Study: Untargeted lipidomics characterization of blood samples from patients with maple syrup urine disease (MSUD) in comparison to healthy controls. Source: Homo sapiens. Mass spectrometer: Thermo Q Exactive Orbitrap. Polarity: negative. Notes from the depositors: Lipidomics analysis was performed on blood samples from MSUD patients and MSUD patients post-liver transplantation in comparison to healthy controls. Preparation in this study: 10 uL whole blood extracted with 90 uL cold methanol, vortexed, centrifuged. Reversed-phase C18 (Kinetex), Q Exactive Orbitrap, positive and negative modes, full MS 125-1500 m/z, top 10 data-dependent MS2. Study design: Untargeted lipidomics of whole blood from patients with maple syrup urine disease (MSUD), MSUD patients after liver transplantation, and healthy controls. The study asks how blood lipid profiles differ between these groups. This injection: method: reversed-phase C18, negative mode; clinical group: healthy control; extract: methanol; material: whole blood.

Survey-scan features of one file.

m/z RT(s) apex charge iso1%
145.086 177 2.9e4 - -
864.537 177 2.6e4 - -
908.603 177 2.5e4 - -
143.034 177 2.1e4 - -
818.592 178 1.2e5 1 44
709.528 178 8.7e4 1 45
712.495 178 8.6e4 1 45
786.563 178 8.2e4 - -
848.602 178 7.8e4 1 51
942.606 178 5.0e4 - -
772.546 178 3.4e4 - -
1179.737 179 2.7e5 1 70
884.602 179 2.5e5 1 56
325.311 179 2.3e5 1 23
806.534 179 1.4e5 1 58
519.390 179 1.4e5 1 36
882.586 179 1.1e5 1 52
873.670 179 9.9e4 1 53
766.503 179 9.4e4 - -
471.262 179 5.6e4 - -
830.496 179 5.6e4 - -
803.593 179 4.5e4 - -
212.979 179 3.2e4 - -
537.381 179 3.0e4 - -
315.181 179 2.9e4 - -
267.171 179 2.4e4 - -
1123.080 179 2.0e5 - -
726.508 179 1.4e5 1 39
477.359 179 1.1e5 1 27
792.518 179 8.1e4 1 40
351.291 179 7.0e4 - -
1409.852 179 6.4e4 1 75
676.589 179 6.3e4 - -
561.489 179 6.0e4 - -
351.327 179 5.5e4 - -
722.595 179 4.9e4 - -
804.519 179 2.9e4 - -
892.601 180 2.6e5 1 53
768.519 180 2.1e5 1 43
709.503 180 1.9e5 - -
712.567 180 1.9e5 1 43
859.652 180 1.6e5 1 41
645.450 180 9.0e4 - -
798.565 180 7.9e4 - -
719.467 180 7.0e4 - -
507.478 180 6.9e4 - -
734.499 180 2.7e5 - -
736.521 180 1.8e5 1 59
857.638 180 1.8e5 1 40
750.507 180 1.5e5 - -
763.559 180 1.5e5 - -
752.488 180 1.2e5 - -
871.655 180 9.1e4 - -
872.541 180 8.0e4 - -
841.569 182 2.8e5 - -
449.295 182 2.4e5 - -
734.462 182 1.1e5 - -
741.528 182 9.0e4 - -
795.589 182 8.1e4 - -
625.469 182 5.1e4 - -
511.359 182 4.0e4 - -
522.323 182 3.3e4 - -
721.478 182 2.0e5 1 55
909.549 182 1.9e5 - -
856.513 182 1.6e5 - -
967.552 182 1.2e5 - -
776.524 182 8.8e4 - -
958.518 182 5.1e4 2 123
888.632 182 4.5e4 - -
510.364 182 3.3e4 - -
844.608 182 3.1e4 - -
910.456 183 2.2e5 - -
734.593 183 1.8e5 1 49
864.562 183 1.2e5 - -
892.518 183 1.2e5 - -
737.567 183 1.1e5 1 37
659.468 183 8.6e4 - -
848.486 183 7.8e4 - -
309.174 183 5.6e4 - -
911.565 184 2.6e5 1 57
927.471 184 1.5e5 1 65
926.470 184 1.4e5 - -
830.571 184 1.1e5 - -
750.538 184 9.7e4 - -
753.529 184 4.7e4 - -
785.583 185 2.8e5 - -
798.955 185 1.7e5 2 83
681.486 185 1.7e5 - -
858.525 185 1.5e5 - -
765.529 185 1.5e5 - -
805.608 185 1.2e5 1 52
509.362 185 8.2e4 - -
306.201 185 4.8e4 - -
728.524 185 1.8e5 - -
313.079 185 1.2e5 - -
686.480 185 1.2e5 - -
850.559 185 1.1e5 - -
535.358 185 8.6e4 - -
913.700 185 7.5e4 - -
536.381 185 6.8e4 - -
